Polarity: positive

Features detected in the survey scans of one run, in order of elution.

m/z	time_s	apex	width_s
452.888	43	6.1e1	2
226.906	43	5.9e1	3
105.964	43	5.7e1	4
686.815	43	5.6e1	2
415.879	43	5.4e1	3
308.895	43	5.3e1	3
444.877	43	5.2e1	4
451.894	43	4.9e1	2
458.852	43	4.7e1	4
352.869	43	4.7e1	3
514.881	43	4.6e1	4
498.912	43	4.6e1	3
628.871	43	4.6e1	4
264.935	43	4.3e1	4
151.037	44	1.5e2	5
222.908	44	1.2e2	3
214.917	44	1.1e2	5
541.882	44	1.0e2	4
270.947	44	8.3e1	4
216.954	44	8.2e1	3
328.896	44	6.8e1	3
314.924	44	6.6e1	4
543.874	44	5.5e1	3
284.925	44	4.6e1	3
107.962	44	4.4e1	4
670.848	44	1.3e2	4
294.847	47	1.1e2	2
1057.455	47	1.1e2	2
374.809	48	1.3e2	3
616.666	48	1.3e2	5
158.095	50	1.3e2	2
325.941	50	1.1e2	2
628.788	50	8.5e1	4
242.867	50	1.1e2	2
376.799	50	8.5e1	2
187.032	50	6.9e1	3
104.357	51	1.3e2	2
105.113	51	1.1e2	4
104.402	51	7.9e1	2
680.934	51	4.4e1	3
174.896	52	1.4e2	5
102.054	52	1.2e2	4
252.017	52	1.0e2	2
189.137	52	6.0e1	3
184.073	52	5.7e1	3
149.069	52	4.6e1	4
605.020	52	5.9e1	3
249.036	52	4.2e1	4
564.215	53	1.4e2	2
115.086	53	4.7e1	3
134.047	55	5.0e1	10
475.177	55	1.6e2	3
307.082	55	1.6e2	3
441.101	55	1.5e2	3
163.061	55	1.4e2	3
360.146	55	1.3e2	3
196.047	55	1.3e2	3
124.041	55	1.2e2	2
476.010	55	1.1e2	3
141.020	55	1.0e2	2
289.092	55	9.2e1	2
106.051	55	8.8e1	7
133.061	55	8.5e1	5
484.118	55	8.3e1	3
247.058	55	7.5e1	5
1163.298	55	7.5e1	3
739.152	55	6.3e1	8
1023.158	55	6.1e1	4
102.057	55	4.7e1	4
522.196	55	4.5e1	3
332.133	56	1.5e2	3
992.322	56	1.1e2	2
740.132	56	9.4e1	3
337.090	56	9.2e1	3
778.076	56	1.4e2	4
233.059	56	9.4e1	5
1047.210	56	5.8e1	3
808.107	56	4.5e1	3
615.174	57	1.2e2	3
340.079	57	9.1e1	4
130.087	57	6.1e1	6
304.148	57	5.3e1	3
435.954	57	1.2e2	5
691.088	57	5.3e1	4
704.116	58	5.9e1	6
467.115	59	1.4e2	5
230.991	62	1.1e2	21
251.070	62	6.3e1	4
397.045	62	4.7e1	4
837.134	63	5.9e1	4
145.050	63	4.7e1	9
495.017	64	1.1e2	9
739.163	64	5.5e1	7
275.993	64	4.9e1	8
396.034	64	4.6e1	7
131.039	64	4.9e1	5
277.029	65	7.5e1	8
346.047	67	5.3e1	4
157.015	68	4.9e1	15
175.025	68	4.7e1	18
543.130	75	1.2e2	3
377.015	75	6.3e1	4
405.988	75	5.5e1	3
129.019	75	5.2e1	9
141.018	76	1.5e2	5
406.997	76	7.9e1	3
131.035	76	6.1e1	14
229.953	76	6.0e1	3
377.027	76	5.8e1	3
256.083	77	8.2e1	4
124.040	78	9.0e1	4
182.031	80	1.1e2	4
302.134	80	9.7e1	2
337.088	80	6.9e1	3
219.096	80	5.5e1	3
307.080	80	4.6e1	2
146.093	80	6.9e1	3
272.110	80	4.5e1	4
158.962	82	4.8e1	6
277.031	86	1.1e2	13
362.006	86	5.5e1	9
155.975	86	5.4e1	6
133.032	87	1.1e2	7
669.096	88	5.7e1	8
346.049	88	7.5e1	5
291.070	88	5.0e1	6
668.086	89	6.7e1	6
162.022	89	1.5e2	9
308.595	89	1.5e2	4
251.070	89	1.3e2	9
340.081	89	1.3e2	8
975.206	89	9.2e1	5
290.080	89	5.8e1	5
311.096	90	8.2e1	5
705.081	90	5.0e1	8
1004.213	90	4.5e1	5
428.032	91	5.0e1	5
745.145	91	4.4e1	6
123.056	92	5.0e1	4
524.057	92	4.9e1	6
358.096	94	7.9e1	6
196.047	95	1.1e2	5
358.101	95	7.6e1	5
175.117	96	6.0e1	4
334.005	97	9.8e1	10
318.041	98	1.4e2	8
280.085	98	6.7e1	7
304.044	98	6.2e1	7
332.997	99	1.2e2	9
292.087	99	5.0e1	4
228.968	103	9.3e1	7
211.965	103	1.3e2	9
326.968	103	8.9e1	6
298.014	103	4.8e1	6
141.959	107	1.1e2	52
270.097	109	8.0e1	4
124.041	109	4.8e1	3
158.003	110	4.7e1	10
470.108	112	7.9e1	3
309.025	112	5.7e1	5
471.117	112	4.3e1	4
610.236	112	7.1e1	4
349.090	113	5.9e1	4
485.124	113	5.5e1	6
538.132	113	8.9e1	4
312.132	113	8.2e1	3
308.579	113	4.4e1	2
355.074	114	1.4e2	4
538.127	114	8.8e1	5
136.075	114	6.8e1	4
241.154	114	6.6e1	15
666.074	114	5.5e1	4
409.088	114	5.0e1	4
275.562	114	4.5e1	3
165.055	114	1.3e2	6
298.565	114	5.6e1	4
166.071	115	7.6e1	4
328.122	115	4.3e1	3
158.003	115	7.9e1	19
130.967	115	5.8e1	23
332.138	116	7.0e1	4
128.952	116	4.8e1	21
414.160	117	4.9e1	2
210.062	119	1.6e2	3
372.116	119	1.4e2	4
505.996	119	6.8e1	3
425.030	119	6.2e1	4
160.079	119	5.2e1	5
176.038	120	8.4e1	6
128.950	120	5.0e1	5
613.177	120	4.6e1	3
138.091	121	7.9e1	6
113.965	122	1.0e2	25
412.160	122	6.3e1	5
133.108	124	4.2e1	4
158.962	125	1.2e2	24
348.019	128	1.4e2	6
318.057	128	9.8e1	6
426.971	128	4.5e1	5
721.071	129	1.3e2	6
